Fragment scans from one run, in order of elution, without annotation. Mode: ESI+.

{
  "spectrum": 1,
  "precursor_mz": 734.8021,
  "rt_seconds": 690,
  "masses": [226.9514,158.9643,665.5101,362.9278,666.5132,90.9776,430.9149,294.9389,227.9565,184.0725,673.5058,200.9528,691.5203],
  "heights": [999,318,305,122,104,75,71,47,41,39,26,23,21]
}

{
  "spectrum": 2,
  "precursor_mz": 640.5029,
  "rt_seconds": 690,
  "masses": [640.4951,200.9518,162.0508,226.9531,158.9635,313.2697,336.9247,90.9770,264.2652,298.0277,298.9713,637.3580,383.2627],
  "heights": [999,949,322,253,244,229,225,206,203,185,161,140,132]
}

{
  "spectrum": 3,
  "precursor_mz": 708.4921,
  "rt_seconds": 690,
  "masses": [639.4952,640.5004,200.9513,607.3926,551.3287,663.4548,495.2661,226.9500,641.4971,336.9258,552.3328,664.4532,609.3968,162.0507,496.2672,608.3939,439.2007,90.9757,642.5082,158.9634,705.5351,176.0655],
  "heights": [999,341,178,158,152,132,116,113,93,78,72,46,40,38,34,34,32,32,26,24,21,20]
}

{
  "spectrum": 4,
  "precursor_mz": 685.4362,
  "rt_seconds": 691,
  "masses": [685.4358,226.9495],
  "heights": [999,6]
}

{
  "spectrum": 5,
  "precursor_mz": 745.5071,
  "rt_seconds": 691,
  "masses": [83.0611,200.9519,226.9512,336.9265,685.4310,84.0641,270.9787,362.9267,216.9242,158.9619],
  "heights": [999,181,112,100,54,50,37,25,22,20]
}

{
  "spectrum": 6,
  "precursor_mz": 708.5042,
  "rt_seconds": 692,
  "masses": [639.4946,551.3291,663.4530,607.3897,640.5013,495.2685,608.3934,200.9526,226.9518,552.3364,664.4573,158.9635,496.2693,641.5013,336.9280,665.4601,609.3908,162.0512,705.3755,439.2088,642.5146,383.2602,313.2728,553.3356,327.2286,362.9276,574.5146,440.2017],
  "heights": [999,651,447,442,363,350,278,269,248,228,222,146,140,125,84,68,64,61,56,52,46,42,40,40,32,31,31,31]
}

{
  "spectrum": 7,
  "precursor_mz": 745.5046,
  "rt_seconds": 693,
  "masses": [83.0610,200.9515,226.9514,336.9270,270.9769,685.4359,158.9631,84.0631,268.9657,677.5172,404.9137,90.9778,612.5330,172.9786,472.8994],
  "heights": [999,310,230,179,84,79,58,58,46,37,33,30,27,25,25]
}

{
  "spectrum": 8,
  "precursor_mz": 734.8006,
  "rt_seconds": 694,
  "masses": [226.9509,665.5103,158.9630,666.5137,362.9271,294.9417,90.9763,667.5134,430.9117,227.9516,200.9527,363.9301],
  "heights": [999,368,254,159,104,80,52,41,35,31,30,22]
}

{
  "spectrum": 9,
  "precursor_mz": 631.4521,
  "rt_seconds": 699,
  "masses": [226.9514,158.9641,90.9769,563.4601,564.4698,362.9245,227.9545],
  "heights": [999,458,166,147,106,101,28]
}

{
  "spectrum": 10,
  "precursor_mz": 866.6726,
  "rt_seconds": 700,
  "masses": [866.6684,226.9511,362.9254,158.9640,430.9135,294.9399,864.6667,460.8731,227.9536,498.9047,90.9763,218.9211,320.8614,528.8573,326.8975],
  "heights": [999,308,94,70,66,23,17,14,14,13,13,12,11,9,9]
}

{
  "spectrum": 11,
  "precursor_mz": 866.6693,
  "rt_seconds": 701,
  "masses": [866.6683,226.9511,362.9255,158.9631,430.9101,90.9763,566.8864,864.6545,498.9039,294.9359,312.0412,228.9535],
  "heights": [999,277,85,84,61,37,18,16,15,14,12,9]
}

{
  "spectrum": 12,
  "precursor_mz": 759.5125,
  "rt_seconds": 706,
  "masses": [691.5260,226.9510,692.5278,216.9213,158.9656,352.8991,693.5325,362.9281,420.8948,90.9760,757.3938,284.9541,430.9158,294.9403,218.9201,608.8743],
  "heights": [999,705,500,171,135,112,83,72,72,68,61,56,53,51,46,42]
}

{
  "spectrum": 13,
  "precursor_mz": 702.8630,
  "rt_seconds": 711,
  "masses": [226.9514,158.9633,362.9256,227.9554,294.9376,90.9771,430.9131],
  "heights": [999,256,166,65,41,40,39]
}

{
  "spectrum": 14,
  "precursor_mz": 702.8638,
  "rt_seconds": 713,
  "masses": [226.9512,158.9637,362.9254,430.9146,90.9767,294.9371,227.9552],
  "heights": [999,244,158,57,54,47,37]
}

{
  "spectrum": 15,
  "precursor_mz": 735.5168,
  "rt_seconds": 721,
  "masses": [667.5269,226.9518,668.5300,158.9638,669.5350,362.9271,90.9774,430.9140,665.5142,498.8960],
  "heights": [999,589,518,142,98,81,69,51,26,21]
}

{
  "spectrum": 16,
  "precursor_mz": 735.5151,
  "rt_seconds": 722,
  "masses": [667.5280,668.5320,226.9510,158.9645,669.5343,362.9266,90.9775,670.5380,430.9178],
  "heights": [999,501,434,119,113,92,49,23,23]
}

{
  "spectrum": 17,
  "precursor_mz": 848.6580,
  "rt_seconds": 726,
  "masses": [848.6597,226.9511,158.9644,362.9261,90.9751,200.9552,336.9265,430.9285,294.9383],
  "heights": [999,73,27,24,14,13,13,10,9]
}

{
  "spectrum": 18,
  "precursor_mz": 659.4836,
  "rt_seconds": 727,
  "masses": [591.4951,592.4972,588.5327,226.9516,589.5415,593.5030,90.9771,158.9620,216.9224,252.8764,590.5292,200.9481,184.8877],
  "heights": [999,376,152,131,114,85,76,70,53,30,26,25,24]
}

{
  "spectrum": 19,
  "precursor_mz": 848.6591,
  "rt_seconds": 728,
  "masses": [848.6563,226.9516,200.9499,430.9199,158.9624,362.9270],
  "heights": [999,56,21,15,14,12]
}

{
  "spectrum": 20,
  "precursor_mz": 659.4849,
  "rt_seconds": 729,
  "masses": [591.4963,592.5007,588.5337,593.5024,226.9537,90.9762,589.5376,158.9633,589.4788,320.8610,301.2157,200.9524],
  "heights": [999,449,162,106,73,72,60,49,41,26,21,21]
}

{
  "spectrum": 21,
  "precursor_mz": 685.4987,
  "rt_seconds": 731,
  "masses": [617.5120,618.5153,619.5159,226.9516,90.9774,158.9628],
  "heights": [999,327,113,108,53,50]
}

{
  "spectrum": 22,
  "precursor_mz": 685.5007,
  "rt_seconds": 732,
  "masses": [617.5128,618.5167,226.9516,619.5192,90.9757,158.9634],
  "heights": [999,477,115,77,72,46]
}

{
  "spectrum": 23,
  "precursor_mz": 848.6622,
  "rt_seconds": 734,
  "masses": [848.6584,226.9505,158.9638,200.9508],
  "heights": [999,60,25,20]
}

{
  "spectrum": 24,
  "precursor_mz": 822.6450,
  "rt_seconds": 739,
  "masses": [822.6439,226.9514,264.2678,158.9631,90.9766,362.9258,628.5992,430.9163,216.9207,379.9182,200.9500,265.2726,252.2694,282.2813,336.9289,352.8959,808.6700,404.9097,819.6028,630.6140],
  "heights": [999,260,96,88,48,45,41,35,25,21,19,18,18,18,18,18,17,17,17,16]
}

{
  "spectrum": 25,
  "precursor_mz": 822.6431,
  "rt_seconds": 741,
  "masses": [822.6435,226.9509,158.9647,264.2673,200.9515,90.9772,362.9254,282.2783,216.9238,628.5975,336.9287,808.6697,646.6212,352.8966,820.6115,252.2654,265.2745,430.9149,354.8976,420.8838,616.6066,227.9535,294.9427],
  "heights": [999,233,88,65,49,48,46,35,34,29,23,22,21,20,19,18,18,16,15,15,14,14,13]
}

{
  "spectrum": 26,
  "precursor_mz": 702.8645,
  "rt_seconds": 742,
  "masses": [226.9514,158.9640,362.9260,227.9556,90.9773,294.9402,200.9516,430.9135,497.2577],
  "heights": [999,296,142,64,59,52,49,47,20]
}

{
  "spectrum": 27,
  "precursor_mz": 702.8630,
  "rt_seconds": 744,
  "masses": [226.9507,158.9635,362.9268,90.9778,294.9392,430.9122,497.2613,227.9555,363.9296,362.8561],
  "heights": [999,197,135,87,54,41,27,22,21,20]
}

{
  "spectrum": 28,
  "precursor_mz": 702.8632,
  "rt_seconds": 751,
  "masses": [226.9516,158.9645,362.9258,90.9774,200.9537,227.9534,430.9138,282.8893,294.9350,362.8593,294.8786,644.0164,228.9542,291.9037,280.8954,159.9686],
  "heights": [999,286,151,74,62,52,48,38,38,38,30,27,24,22,21,21]
}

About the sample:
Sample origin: Kyphosus hawaiiensis
Acquired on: maXis
Preparation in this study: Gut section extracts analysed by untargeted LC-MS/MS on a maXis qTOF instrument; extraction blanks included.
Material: pyloric caeca
Setting: farmed
Treatment: mixed Sargassum and Gracilaria diet
Title: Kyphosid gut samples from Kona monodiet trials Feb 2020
